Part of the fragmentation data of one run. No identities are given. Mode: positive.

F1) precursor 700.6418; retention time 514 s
strong: m/z 369.351	370.355	371.358
medium: m/z 295.226	296.229	630.616	663.569	665.574
weak: m/z 147.116	161.132	277.215	297.232	648.628	682.598

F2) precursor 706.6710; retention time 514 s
strong: m/z 369.350	370.354	371.357	700.611
medium: m/z 663.570	665.577
weak: m/z 147.115	161.132	162.135	295.225	296.230	630.616	682.599	706.681

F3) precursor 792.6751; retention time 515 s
strong: m/z 739.633	758.219	758.567
medium: m/z 184.073	299.061	493.386	700.612	792.667
weak: m/z 359.026	369.351	370.356	429.089	503.106	519.403

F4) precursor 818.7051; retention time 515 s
strong: m/z 184.073	815.697	818.706
weak: m/z 125.000	185.076	186.076	519.403	797.690	801.651

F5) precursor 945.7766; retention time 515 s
strong: m/z 837.677	895.732	930.768	945.779
medium: m/z 601.517	613.477	615.493	654.612	771.607	778.601	818.700	877.721
weak: m/z 489.351	815.698

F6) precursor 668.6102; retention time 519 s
strong: m/z 264.268	604.601	633.581
medium: m/z 236.236	282.279	339.289	369.342	383.325	622.615	650.643
weak: m/z 252.266	586.580	651.593	668.609

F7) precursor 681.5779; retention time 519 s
strong: m/z 264.267	604.599	633.576
medium: m/z 236.236	339.287	369.348	370.357	383.330	586.585	622.608	650.642	664.450	668.613	668.647

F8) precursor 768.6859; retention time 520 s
strong: m/z 369.350	701.544	768.680
medium: m/z 88.113	333.203	370.352	371.358	604.602	679.563	696.590	701.603
weak: m/z 293.212	372.360	633.580

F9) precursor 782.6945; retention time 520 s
strong: m/z 184.072	369.349	701.542	768.608	768.678
medium: m/z 370.353	679.560	696.590	701.609
weak: m/z 102.128	333.201	371.356	604.599	633.582

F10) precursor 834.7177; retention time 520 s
strong: m/z 782.564	799.678	834.709
medium: m/z 184.072	261.220	369.351	517.422	521.454	599.499	701.545	768.607	768.682	781.664	782.676

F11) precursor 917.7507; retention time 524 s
strong: m/z 829.709
medium: m/z 184.072
weak: m/z 811.695	816.698	830.712

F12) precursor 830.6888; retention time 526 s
strong: m/z 184.072	703.560	724.619	737.616
medium: m/z 369.349
weak: m/z 185.076	370.354	371.356	557.421	689.576	712.588	712.626	812.709	813.659

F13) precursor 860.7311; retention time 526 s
strong: m/z 825.693	852.682
medium: m/z 184.073	737.615	830.715	860.729
weak: m/z 261.220	543.433	545.453	547.471	549.484	597.484	703.564	724.618

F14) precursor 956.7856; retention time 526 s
strong: m/z 825.692	852.682	956.785
medium: m/z 547.469	597.485	737.617	830.714	860.730
weak: m/z 545.456	603.529	703.560	724.618	903.736	921.751

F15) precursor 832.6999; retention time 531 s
strong: m/z 739.629	758.565
medium: m/z 184.072	369.350	815.670	832.707
weak: m/z 277.216	521.457	533.418	559.434	587.464	615.494	698.592	722.601

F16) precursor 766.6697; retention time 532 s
strong: m/z 701.545	766.668
medium: m/z 88.113	333.203	369.350
weak: m/z 370.351	371.357	679.564	696.587

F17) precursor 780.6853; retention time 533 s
strong: m/z 701.544	766.666	780.681
medium: m/z 102.128	369.350
weak: m/z 184.072	311.221	333.202	370.353	679.565	696.595	721.477	763.633	766.576

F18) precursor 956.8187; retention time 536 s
strong: m/z 607.564	921.746
medium: m/z 577.517	601.516	603.532	639.497	642.600	903.739
weak: m/z 341.304	575.498	627.529	641.512	665.511	939.756

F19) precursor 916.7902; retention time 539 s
strong: m/z 911.726
medium: m/z 881.741
weak: m/z 573.483	575.499	589.515	597.483	599.495	614.480	629.471	829.696	853.723	876.708	894.721	898.778

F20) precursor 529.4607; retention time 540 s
strong: m/z 149.023	529.461
medium: m/z 119.085	161.091	167.032	219.179	391.278	436.325	436.341	436.363
weak: m/z 57.072	133.064	163.108

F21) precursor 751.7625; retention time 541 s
strong: m/z 632.629	737.614
medium: m/z 264.266	647.455	650.639	737.744
weak: m/z 88.113	102.127	252.268	282.278	614.614	650.463	710.381	751.762

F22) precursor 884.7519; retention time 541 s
strong: m/z 632.631	737.615	867.701
medium: m/z 264.267	277.214	573.483	575.499	587.463	611.462	613.482	647.453	650.640	737.742	751.760

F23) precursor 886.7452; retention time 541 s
strong: m/z 851.708	867.702	884.722	886.742
medium: m/z 549.484	573.485	575.500	587.463	589.481	611.464	613.478	632.631	737.615	869.707

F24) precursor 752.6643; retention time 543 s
strong: m/z 369.349	709.546
medium: m/z 669.557	704.564	709.615	709.700	711.377	745.612
weak: m/z 88.112	102.127	341.207	370.351	383.328	745.561

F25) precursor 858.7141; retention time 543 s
strong: m/z 709.547	752.648	752.762	841.687	858.711
medium: m/z 369.351	549.486	613.482	669.555	704.568	709.618	711.375	745.576	745.615

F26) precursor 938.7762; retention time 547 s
strong: m/z 603.532	631.491	903.740	930.777	938.765
medium: m/z 293.210	601.516	629.474	913.741
weak: m/z 577.516	633.505	893.717	895.734	910.718

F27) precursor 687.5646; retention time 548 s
strong: m/z 383.329	467.406	684.611	687.564
medium: m/z 369.349	411.345	439.376	495.438	645.558
weak: m/z 319.223	367.333	370.354	671.573	680.610

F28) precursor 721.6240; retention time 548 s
strong: m/z 369.349	701.543
medium: m/z 59.062	333.201	696.585	721.616
weak: m/z 161.131	293.211	311.223	335.222	370.354	563.441	679.554	687.562

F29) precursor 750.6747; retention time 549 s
strong: m/z 701.541	724.623
medium: m/z 88.113	369.350	696.588	721.617	750.664
weak: m/z 293.208	311.221	333.202	370.350	397.382	687.561	709.379

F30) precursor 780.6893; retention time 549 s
strong: m/z 766.663
medium: m/z 701.542	724.623	750.666	780.683
weak: m/z 102.128	369.349	397.380	696.581	709.385	721.613	750.551	766.584

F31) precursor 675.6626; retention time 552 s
strong: m/z 640.624
medium: m/z 360.351	647.573	675.661
weak: m/z 369.350	647.453	658.635

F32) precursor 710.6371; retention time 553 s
strong: m/z 369.351	640.626	688.570	710.635
medium: m/z 411.347	493.423	692.630
weak: m/z 367.334	437.360	465.392	521.454	549.487	647.576	671.572

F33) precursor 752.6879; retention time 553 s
strong: m/z 88.113	747.635	752.686
medium: m/z 369.350	710.635
weak: m/z 367.333	688.569	692.636	695.575	730.608

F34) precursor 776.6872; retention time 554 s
strong: m/z 88.113	752.686	776.687
medium: m/z 747.635
weak: m/z 367.331	369.349	640.619	688.570	695.573	710.631	730.614	752.539	774.197

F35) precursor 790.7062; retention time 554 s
strong: m/z 776.685
medium: m/z 102.128	747.633	752.686	790.695
weak: m/z 184.072	369.350

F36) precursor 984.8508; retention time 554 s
strong: m/z 776.684	790.694
medium: m/z 747.637	752.686	790.557
weak: m/z 88.113	184.072	369.349	605.545	667.533	772.540	879.745	931.774	949.772

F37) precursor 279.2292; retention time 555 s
strong: m/z 67.056	95.086	98.977	121.028	134.994	149.023	177.044	195.019	195.049
medium: m/z 81.071	116.987	123.119	201.048	226.969

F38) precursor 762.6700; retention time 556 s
strong: m/z 369.351	711.564	723.634	734.641
medium: m/z 184.072	680.615	711.632
weak: m/z 102.128	367.334	370.353	465.392	671.574	716.634	734.570

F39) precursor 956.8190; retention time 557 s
strong: m/z 855.738	927.764	956.806
medium: m/z 573.484	577.517	599.500	603.527	837.726	890.780
weak: m/z 88.113	261.221	575.499	657.507	921.744

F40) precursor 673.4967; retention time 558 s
strong: m/z 369.350	671.572
medium: m/z 370.354	371.356
weak: m/z 135.116	147.116	149.131	161.131	243.210	259.241	287.272	303.229	367.335	638.606

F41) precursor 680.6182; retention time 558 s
strong: m/z 680.617
medium: m/z 369.349	383.330	671.572
weak: m/z 295.225	303.229	367.333	370.353	371.356	638.613	662.670	663.448	663.564	673.577

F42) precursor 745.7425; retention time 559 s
strong: m/z 369.349	736.638
medium: m/z 88.112	437.359	439.374	463.375	491.404	519.437	575.496	745.740
weak: m/z 547.468	647.568	716.691	736.565

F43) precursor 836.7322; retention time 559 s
strong: m/z 369.347	736.639	836.725
medium: m/z 437.361	439.375	463.373	491.406	519.437	537.448	563.460	575.500	745.620	745.744	819.700

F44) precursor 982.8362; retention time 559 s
strong: m/z 601.516	895.727	903.736	938.766	982.835
medium: m/z 575.498	577.513	603.530	613.478	615.494	621.482	623.500	912.758	921.739

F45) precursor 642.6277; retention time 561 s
strong: m/z 383.328	636.662	642.631
medium: m/z 268.298	367.335	618.651
weak: m/z 286.308	365.316	368.385	369.351	370.351	382.116	607.559

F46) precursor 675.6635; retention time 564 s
strong: m/z 360.351	640.624
medium: m/z 675.662
weak: m/z 638.573	642.277	658.635

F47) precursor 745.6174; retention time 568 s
strong: m/z 59.063	745.614
weak: m/z 88.113	135.119	184.070	184.091	687.555

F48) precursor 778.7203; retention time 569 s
strong: m/z 764.685	774.669
medium: m/z 116.143	743.616
weak: m/z 88.112	184.072	271.048	367.336	369.351	491.337	745.613	761.626	764.568	774.555

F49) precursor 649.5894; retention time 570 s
strong: m/z 277.215
medium: m/z 151.112	179.142	295.226	649.593
weak: m/z 133.100	135.115	149.131	161.133	221.157	235.168	241.196	259.201	369.346

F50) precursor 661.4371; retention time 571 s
strong: m/z 179.141	277.215	649.587
medium: m/z 161.131	295.225
weak: m/z 133.106	135.118	149.131	235.175	259.204	263.236	279.236	361.305	369.349

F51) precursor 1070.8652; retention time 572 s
strong: m/z 295.226	369.351	603.532	663.568	905.756	940.790
medium: m/z 577.515	623.501	923.759	1070.872
weak: m/z 277.215	285.220	601.512	680.593

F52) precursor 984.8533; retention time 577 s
strong: m/z 897.743	984.851
medium: m/z 615.495	743.612
weak: m/z 88.113	277.215	577.514	603.532	613.478	617.513	641.508	738.658	810.598

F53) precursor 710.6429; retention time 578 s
strong: m/z 383.329	710.639
medium: m/z 369.350
weak: m/z 297.242	329.212	367.334	370.352	395.361	397.380	413.375	515.410	532.436	665.580	675.603

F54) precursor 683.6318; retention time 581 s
strong: m/z 369.350	370.353
medium: m/z 297.241	383.328	665.578	666.582
weak: m/z 147.116	161.132	279.231	298.243	365.320	367.334	371.357	384.333

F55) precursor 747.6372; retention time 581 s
strong: m/z 369.350	370.352	689.576	747.636
medium: m/z 297.242	321.241	383.331	384.332	665.576	666.588	682.615	683.614
weak: m/z 59.062	303.230

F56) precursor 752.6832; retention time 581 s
strong: m/z 752.682
medium: m/z 88.113	369.350	689.578	747.634
weak: m/z 370.354	453.393	493.422	507.439	535.469	563.500	623.498	679.563	683.616

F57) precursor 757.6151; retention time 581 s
strong: m/z 752.678
medium: m/z 369.350	453.390	623.499	689.575	757.619
weak: m/z 467.406	479.407	493.422	507.437	535.468	563.502	679.562	747.629

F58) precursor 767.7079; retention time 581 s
strong: m/z 752.680	757.617	760.579
medium: m/z 184.072
weak: m/z 102.129	369.352	453.394	493.419	507.438	535.471	563.503	623.501	689.576	747.637

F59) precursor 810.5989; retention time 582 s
strong: m/z 752.679	757.620	760.578	767.689	810.591
medium: m/z 184.072
weak: m/z 369.350	370.352	467.405	493.421	623.505	689.570	747.625	767.595

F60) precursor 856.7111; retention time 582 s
strong: m/z 810.595	840.702	856.711
medium: m/z 184.073	519.440	521.455	752.681	757.623	760.581	767.692	823.678
weak: m/z 545.453	597.481	623.505

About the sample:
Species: Homo sapiens
Study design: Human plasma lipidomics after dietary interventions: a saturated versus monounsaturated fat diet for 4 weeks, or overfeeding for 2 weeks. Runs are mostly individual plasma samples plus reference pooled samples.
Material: plasma
Title: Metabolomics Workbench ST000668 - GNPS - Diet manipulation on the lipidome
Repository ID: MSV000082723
